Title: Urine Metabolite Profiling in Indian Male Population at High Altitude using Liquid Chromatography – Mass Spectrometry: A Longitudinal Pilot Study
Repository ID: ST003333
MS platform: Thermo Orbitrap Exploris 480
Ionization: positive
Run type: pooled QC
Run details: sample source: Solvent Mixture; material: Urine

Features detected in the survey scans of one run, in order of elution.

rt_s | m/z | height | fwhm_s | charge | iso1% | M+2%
279 | 270.134 | 3.3e6 | 5 | - | - | -
279 | 402.140 | 2.9e6 | 4 | - | - | -
279 | 162.055 | 2.5e6 | 6 | - | - | -
279 | 385.113 | 2.4e6 | 4 | - | - | -
280 | 393.224 | 1.9e7 | 7 | 1 | 21 | -
280 | 276.181 | 1.4e7 | 4 | - | - | -
280 | 231.170 | 1.3e7 | 4 | - | - | -
280 | 192.105 | 8.3e6 | 4 | - | - | -
280 | 229.118 | 7.4e6 | 6 | - | - | -
280 | 531.135 | 7.1e6 | 7 | 1 | 23 | -
280 | 237.124 | 5.1e6 | 5 | - | - | -
280 | 183.113 | 3.3e6 | 7 | - | - | -
280 | 128.107 | 3.2e6 | 4 | - | - | -
280 | 300.192 | 2.8e6 | 4 | - | - | -
280 | 272.107 | 2.7e6 | 4 | - | - | -
280 | 447.161 | 2.6e6 | 4 | - | - | -
280 | 368.193 | 2.5e6 | 4 | - | - | -
280 | 209.081 | 2.4e6 | 5 | - | - | -
280 | 252.087 | 2.4e6 | 8 | - | - | -
281 | 292.122 | 1.3e7 | 6 | 1 | 12 | -
281 | 236.095 | 8.7e6 | 8 | 1 | 11 | -
281 | 293.113 | 7.6e6 | 4 | - | - | -
281 | 447.216 | 7.2e6 | 15 | 1 | 22 | -
281 | 174.055 | 7.0e6 | 5 | - | - | -
281 | 235.108 | 2.9e6 | 6 | - | - | -
281 | 260.059 | 2.8e6 | 6 | - | - | -
281 | 404.155 | 2.6e6 | 5 | - | - | -
281 | 288.054 | 2.5e6 | 4 | - | - | -
281 | 455.188 | 2.4e6 | 4 | - | - | -
282 | 233.084 | 7.5e6 | 4 | - | - | -
282 | 376.172 | 5.7e6 | 6 | 1 | 20 | 10
282 | 178.050 | 3.5e6 | 4 | - | - | -
282 | 368.146 | 3.5e6 | 5 | - | - | -
282 | 158.118 | 3.1e6 | 6 | - | - | -
282 | 295.165 | 2.9e6 | 4 | - | - | -
282 | 197.165 | 2.8e6 | 4 | - | - | -
282 | 299.160 | 2.7e6 | 4 | - | - | -
283 | 172.097 | 9.6e6 | 4 | - | - | -
283 | 154.086 | 9.4e6 | 4 | - | - | -
283 | 165.091 | 6.3e6 | 6 | - | - | -
283 | 209.129 | 6.2e6 | 9 | 1 | 10 | -
283 | 232.154 | 5.9e6 | 4 | - | - | -
283 | 214.144 | 5.0e6 | 4 | - | - | -
283 | 234.134 | 4.7e6 | 5 | - | - | -
283 | 183.102 | 4.6e6 | 9 | - | - | -
283 | 245.150 | 4.4e6 | 6 | - | - | -
283 | 331.096 | 4.0e6 | 4 | - | - | -
283 | 227.139 | 3.5e6 | 4 | - | - | -
283 | 181.086 | 2.8e6 | 10 | - | - | -
283 | 470.214 | 2.4e6 | 4 | - | - | -
284 | 230.102 | 1.3e7 | 5 | - | - | -
284 | 412.197 | 1.3e7 | 5 | 1 | 19 | -
284 | 750.173 | 1.0e7 | 4 | 1 | 32 | -
284 | 212.092 | 9.4e6 | 4 | - | - | -
284 | 240.123 | 7.1e6 | 5 | - | - | -
284 | 191.107 | 6.7e6 | 5 | - | - | -
284 | 346.223 | 5.1e6 | 5 | 1 | 18 | -
284 | 215.091 | 4.9e6 | 8 | 1 | 10 | -
284 | 242.666 | 4.6e6 | 4 | - | - | -
284 | 361.103 | 4.4e6 | 4 | 1 | 27 | -
284 | 218.102 | 3.9e6 | 4 | - | - | -
284 | 670.217 | 3.7e6 | 5 | - | - | -
284 | 197.081 | 3.2e6 | 14 | - | - | -
284 | 179.070 | 2.6e6 | 9 | - | - | -
284 | 184.097 | 2.4e6 | 4 | - | - | -
284 | 228.087 | 2.3e6 | 4 | - | - | -
284 | 436.182 | 2.3e6 | 7 | - | - | -
285 | 199.144 | 1.9e7 | 5 | - | - | -
285 | 204.160 | 1.2e7 | 4 | - | - | -
285 | 270.134 | 4.2e6 | 5 | - | - | -
285 | 366.203 | 4.0e6 | 4 | - | - | -
285 | 354.140 | 3.9e6 | 5 | - | - | -
285 | 150.103 | 3.5e6 | 4 | - | - | -
285 | 186.149 | 3.2e6 | 4 | - | - | -
285 | 214.107 | 3.2e6 | 5 | - | - | -
285 | 306.101 | 3.0e6 | 6 | - | - | -
285 | 262.119 | 2.8e6 | 5 | - | - | -
285 | 579.150 | 2.6e6 | 4 | - | - | -
285 | 268.118 | 2.5e6 | 6 | - | - | -
285 | 200.092 | 2.4e6 | 8 | - | - | -
286 | 298.165 | 9.6e6 | 4 | 1 | 14 | -
286 | 201.160 | 8.0e6 | 5 | - | - | -
286 | 207.113 | 7.3e6 | 5 | - | - | -
286 | 304.049 | 3.4e6 | 10 | - | - | -
286 | 162.022 | 2.5e6 | 7 | - | - | -
286 | 251.103 | 2.4e6 | 4 | - | - | -
287 | 190.053 | 2.0e7 | 5 | - | - | -
287 | 208.064 | 1.7e7 | 5 | - | - | -
287 | 218.139 | 1.6e7 | 5 | - | - | -
287 | 222.099 | 1.3e7 | 5 | - | - | -
287 | 270.043 | 8.6e6 | 7 | 1 | 12 | -
287 | 295.133 | 7.3e6 | 4 | - | - | -
287 | 191.037 | 6.5e6 | 5 | - | - | -
287 | 119.016 | 6.3e6 | 5 | - | - | -
287 | 165.055 | 5.9e6 | 6 | - | - | -
287 | 288.030 | 5.3e6 | 5 | - | - | -
287 | 438.097 | 5.3e6 | 5 | - | - | -
287 | 463.193 | 4.8e6 | 8 | 1 | 22 | -
287 | 102.055 | 4.6e6 | 5 | - | - | -
287 | 456.107 | 4.2e6 | 5 | - | - | -
